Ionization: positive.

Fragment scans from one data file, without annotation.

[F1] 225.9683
100.112:93 117.057:999 144.044:213 145.052:131 225.969:212

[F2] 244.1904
57.070:418 194.117:545 195.104:933 196.044:999 203.883:875 221.893:589

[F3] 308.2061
59.031:392 59.049:999 61.011:243 75.026:284 77.042:662 79.021:145 80.945:58 93.037:326 116.967:52 183.013:112 194.117:62 195.104:66 237.059:63 285.072:65

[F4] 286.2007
117.058:118 118.061:151 129.010:353 139.006:999 144.076:76 174.961:357 194.117:94 195.104:112 196.045:88 225.968:61 226.972:297 268.983:254

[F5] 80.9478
53.039:106 69.008:40 79.054:101 80.948:999

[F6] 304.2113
95.049:183 107.049:217 122.864:172 176.066:137 180.888:410 195.103:274 196.045:296 215.126:210 226.893:999 262.852:151 281.014:151

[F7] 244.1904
55.935:170 70.080:186 98.060:176 170.066:180 195.105:329 195.138:226 196.045:536 203.883:999 221.895:378

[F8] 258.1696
55.935:96 56.979:46 69.955:292 78.004:44 85.964:48 97.995:47 194.117:149 195.087:999 195.105:157 196.045:66 207.874:56 225.886:62 246.772:43

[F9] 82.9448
55.055:366 56.050:999 70.475:59 70.668:55

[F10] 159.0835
55.935:999 71.929:154 72.937:584 75.026:185 89.940:98 90.948:217 93.037:198 107.951:105 114.972:325 125.961:76 128.951:309 135.946:182 146.962:135 153.956:149

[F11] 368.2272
78.009:526 194.118:567 195.104:863 195.138:999 196.045:850 235.207:502 329.811:538 329.851:645

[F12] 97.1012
55.055:79 55.935:999 56.943:130 72.937:86 90.948:33

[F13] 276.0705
69.966:334 80.945:336 116.966:551 142.981:263 156.997:67 171.013:291 180.888:87 194.118:65 195.086:999 195.099:176 196.903:60 224.898:116 235.044:96 253.055:719

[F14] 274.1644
69.852:999 70.518:169 97.666:200 194.116:240 195.138:236 196.044:186 206.521:150

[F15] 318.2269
69.966:999 151.839:119 193.099:128 195.138:159 196.044:134

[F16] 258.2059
55.935:937 99.032:224 105.070:227 123.849:224 194.117:999 195.070:242 195.137:798 196.044:316 196.090:238 215.901:271 225.268:208 225.887:234

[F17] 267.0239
59.031:549 61.011:327 63.942:389 75.026:327 77.042:767 79.021:145 80.945:459 93.036:342 98.955:144 105.033:490 116.966:999 139.982:190 220.992:849 244.008:544

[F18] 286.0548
95.049:134 105.034:999 116.965:51 129.010:51 139.006:234 174.962:90 220.992:554

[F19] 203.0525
68.944:999 76.977:41 194.032:50 195.087:47 203.052:526

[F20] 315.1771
58.935:9 59.089:10 77.017:10 89.991:9 125.890:11 183.785:10 194.118:27 195.105:37 195.121:13 195.913:12 196.045:13 196.091:9 315.178:999

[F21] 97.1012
55.055:47 55.935:999 56.943:133 72.937:83

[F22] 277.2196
71.049:99 99.044:999 277.220:31

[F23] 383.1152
69.094:223 69.922:967 70.069:999 114.900:162 146.824:153 195.087:579 203.052:860 234.778:209 358.951:143

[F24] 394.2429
69.931:999 72.015:135 132.989:143 153.837:127 195.137:255 196.045:173 308.788:147 330.020:164 386.255:132 389.314:125

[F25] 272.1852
69.082:252 195.137:494 196.089:305 203.883:999 205.897:252 221.895:275 265.246:242

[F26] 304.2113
75.103:167 81.070:188 120.119:175 141.099:174 180.889:302 192.903:160 194.049:163 195.071:278 196.045:685 208.881:211 226.893:999

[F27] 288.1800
67.054:71 74.933:79 87.079:78 102.010:76 129.011:88 139.006:999 141.003:607 192.870:70 194.117:219 195.105:171 195.138:94 196.044:332 226.886:69 246.786:72

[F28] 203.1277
92.884:476 119.085:453 129.070:639 140.055:485 147.116:557 194.117:790 195.071:773 195.138:772 195.174:543 196.045:999

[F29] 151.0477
67.054:39 69.044:999 72.937:65 81.070:81 90.025:75 90.903:163 109.903:89 117.966:62 145.924:31 151.048:290

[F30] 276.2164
68.899:99 69.987:501 194.118:144 195.138:815 195.910:130 196.046:242 196.905:368 212.202:104 214.914:96 224.899:999 226.895:153 228.237:85 250.817:91 258.284:119

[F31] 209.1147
79.054:41 79.949:54 80.945:426 81.070:36 93.070:72 98.956:143 114.971:169 115.970:81 116.966:999 139.982:55 143.965:127 144.961:856 167.977:142 203.938:82

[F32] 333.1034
75.026:45 93.037:50 176.024:104 183.028:29 184.037:49 210.040:40 230.046:699 333.104:999

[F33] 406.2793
68.890:640 163.017:999 173.983:596 190.984:955 192.964:620 195.070:682 196.045:802 205.001:827

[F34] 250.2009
59.049:34 98.984:999 195.138:35

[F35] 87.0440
53.039:32 69.070:325 70.065:999 71.049:103 87.044:495

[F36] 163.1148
55.935:68 61.011:44 72.937:99 80.945:868 90.948:64 95.049:69 98.956:251 105.034:59 105.045:46 113.964:49 116.966:934 133.028:45 135.044:43 139.982:999

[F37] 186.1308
55.935:999 56.943:383 61.011:760 72.937:413 75.026:211 79.021:513 90.948:432 93.037:298 113.964:351 118.943:271 128.951:202 163.115:293 163.940:308 181.951:260

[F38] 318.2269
79.050:728 136.926:687 195.138:849 196.045:999 224.127:627

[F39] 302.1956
57.916:487 73.939:501 194.118:999 196.044:640

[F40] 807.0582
443.966:999

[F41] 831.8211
638.790:843 761.166:999

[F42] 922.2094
581.784:999

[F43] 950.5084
407.351:825 765.336:999

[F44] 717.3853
456.938:999 586.150:993

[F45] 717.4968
456.662:898 571.961:930 598.399:949 644.328:886 649.904:997 689.307:999

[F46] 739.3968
545.078:999

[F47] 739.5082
401.137:788 531.351:840 562.413:847 600.041:999

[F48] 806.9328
409.821:855 427.097:779 678.349:999

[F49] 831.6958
758.824:999

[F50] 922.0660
556.614:978 625.368:999 777.965:880

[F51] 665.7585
584.030:885 584.419:948 651.139:999

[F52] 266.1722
57.016:40 59.031:688 61.011:364 62.990:69 69.893:77 75.026:455 77.005:60 77.042:999 79.021:175 93.037:383 95.016:53 95.032:42 151.035:52 266.172:93

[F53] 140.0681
57.935:51 77.104:37 79.054:40 80.945:704 81.070:42 98.056:35 98.956:232 116.966:999 130.982:698 140.068:38

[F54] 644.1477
442.463:860 470.296:999 499.318:772 638.644:870

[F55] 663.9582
462.249:637 470.294:603 499.324:559 529.258:361 584.282:337 597.357:387 598.385:510 663.955:999

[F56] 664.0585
413.202:248 462.253:999 470.292:481 481.312:711 485.308:277 499.325:383 539.244:218 575.330:237 575.340:244 596.341:266 598.385:229 598.396:211 644.344:218 664.057:221

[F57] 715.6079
400.164:359 423.227:298 462.252:945 470.294:934 481.312:921 485.309:562 487.268:291 499.326:451 541.333:360 542.352:338 596.346:807 598.389:409 703.425:347 715.607:999

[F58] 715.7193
462.253:999 470.298:244 481.307:451 499.317:572 523.319:277 541.331:355 542.336:327 598.390:414 650.385:317 672.924:356 697.635:311 698.897:273 715.716:272

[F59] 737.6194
413.201:573 462.254:922 470.296:843 481.310:999 499.322:636 539.242:287 541.334:253 596.342:252 598.389:740 649.888:363 715.391:350 722.488:310 726.486:270 737.619:293

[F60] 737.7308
413.200:218 462.253:999 470.296:652 481.310:945 485.307:497 499.319:420 542.338:243 580.385:302 594.389:322 594.865:202 596.339:333 598.385:350 612.403:252 737.728:270

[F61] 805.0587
452.283:302 462.253:780 470.298:999 481.311:502 499.320:596 541.337:163 575.339:216 596.338:235 598.386:257 715.398:413 740.503:321

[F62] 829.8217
413.204:447 462.254:999 470.297:317 474.216:300 481.310:794 499.322:435 580.380:216 598.388:499 703.437:206 715.399:415 726.488:392 740.506:313 781.410:224

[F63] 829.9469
474.221:703 484.245:794 499.324:999 599.398:776 610.537:709 719.886:853 760.220:817 783.456:928 802.932:692 806.356:762

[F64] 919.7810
441.202:210 462.251:677 474.217:477 481.312:553 499.324:324 541.332:212 598.383:301 697.392:209 703.434:231 715.396:999 716.416:220 833.474:236 910.460:225 914.494:209

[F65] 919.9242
462.257:999 598.394:542 715.390:583 716.407:579 856.862:601 894.480:522

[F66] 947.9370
442.188:607 462.258:719 481.693:658 552.002:585 715.386:807 832.478:999 870.273:586 887.472:609 938.763:642 947.943:678

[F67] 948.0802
413.203:999 442.192:580 462.255:881 481.312:804 499.324:782 575.338:356 598.389:651 697.384:426 715.399:891 726.486:549 855.527:412 933.498:548 940.479:363 946.505:347

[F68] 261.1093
63.064:113 81.069:143 194.116:129 195.103:125 195.122:115 195.138:465 195.912:144 196.044:206 196.090:117 261.109:999

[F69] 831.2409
328.222:73 343.208:999 358.212:73 391.043:48 708.233:46

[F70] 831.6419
343.209:999

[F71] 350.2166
57.061:507 57.924:575 69.045:704 117.097:507 143.984:479 165.939:502 194.119:551 195.105:943 195.138:604 196.044:999 196.091:541 208.006:606 232.216:486 288.134:553

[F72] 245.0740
62.652:22 64.344:23 67.709:23 70.010:117 71.665:28 80.788:24 91.344:24 156.543:23 172.524:23 228.630:21 231.498:22 245.074:999

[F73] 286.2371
63.000:748 64.997:164 69.070:132 98.984:599 125.000:107 129.010:185 139.006:999 174.961:226 194.117:97 195.105:139 228.094:88 278.219:93

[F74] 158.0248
57.070:411 102.091:999

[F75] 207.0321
73.047:999 75.026:135 91.057:625 137.008:145 151.024:588 153.003:313 155.019:204 169.035:775 171.014:459 191.001:222 194.996:140 196.975:943 198.991:200 207.032:448

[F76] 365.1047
97.985:111 102.067:116 194.978:284 195.087:999 195.932:193 196.008:156 203.052:277 245.071:139 365.104:810

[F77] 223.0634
73.047:309 91.058:215 151.025:68 169.035:105 171.014:42 191.001:59 196.975:107 198.972:41 207.032:101 209.012:999 211.008:300 214.986:105 223.064:122

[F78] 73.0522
55.055:999 55.935:44 57.070:58 58.042:51 61.011:52 69.770:47 71.029:177

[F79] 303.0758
55.935:89 57.070:94 72.937:319 85.066:84 180.888:649 193.987:81 194.117:126 195.138:178 208.884:182 226.893:999 232.225:81

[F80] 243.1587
161.839:486 194.117:664 195.105:999 195.137:983 203.883:466

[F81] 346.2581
105.070:224 153.982:156 194.117:538 194.942:173 195.137:999 195.174:164 196.090:693

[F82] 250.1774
67.054:47 69.044:41 79.054:35 81.070:52 98.984:999 111.044:38 250.178:53

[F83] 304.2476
70.052:71 180.888:102 194.117:218 195.104:136 195.138:999 196.090:376 226.894:391 256.230:66

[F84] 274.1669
69.045:999 75.026:368 93.037:517 263.099:335

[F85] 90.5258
57.935:361 59.931:122 65.039:375 74.938:64 84.946:58 88.004:999 89.002:87

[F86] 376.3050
58.854:128 61.122:128 69.693:999 89.448:130 121.191:120 195.120:126 195.175:252 196.090:148 263.558:129 279.598:118 293.578:121

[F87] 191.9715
58.065:65 59.073:68 76.076:58 118.086:999

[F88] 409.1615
56.943:11 60.005:9 85.028:19 166.945:17 193.988:10 194.118:10 194.163:9 195.069:9 195.105:17 195.120:9 195.138:58 195.174:110 196.090:24 409.163:999

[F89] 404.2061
59.931:64 70.090:60 105.070:200 109.933:60 194.116:159 195.104:225 195.137:659 195.174:999 196.091:138 205.077:67 280.996:63 286.163:61 390.875:62 396.154:70

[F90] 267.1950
59.032:839 61.011:422 62.990:62 75.026:511 77.005:58 77.042:999 79.021:205 93.037:419 95.016:45 151.036:62

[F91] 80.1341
53.039:405 60.078:112 61.084:673 62.092:999 63.942:123
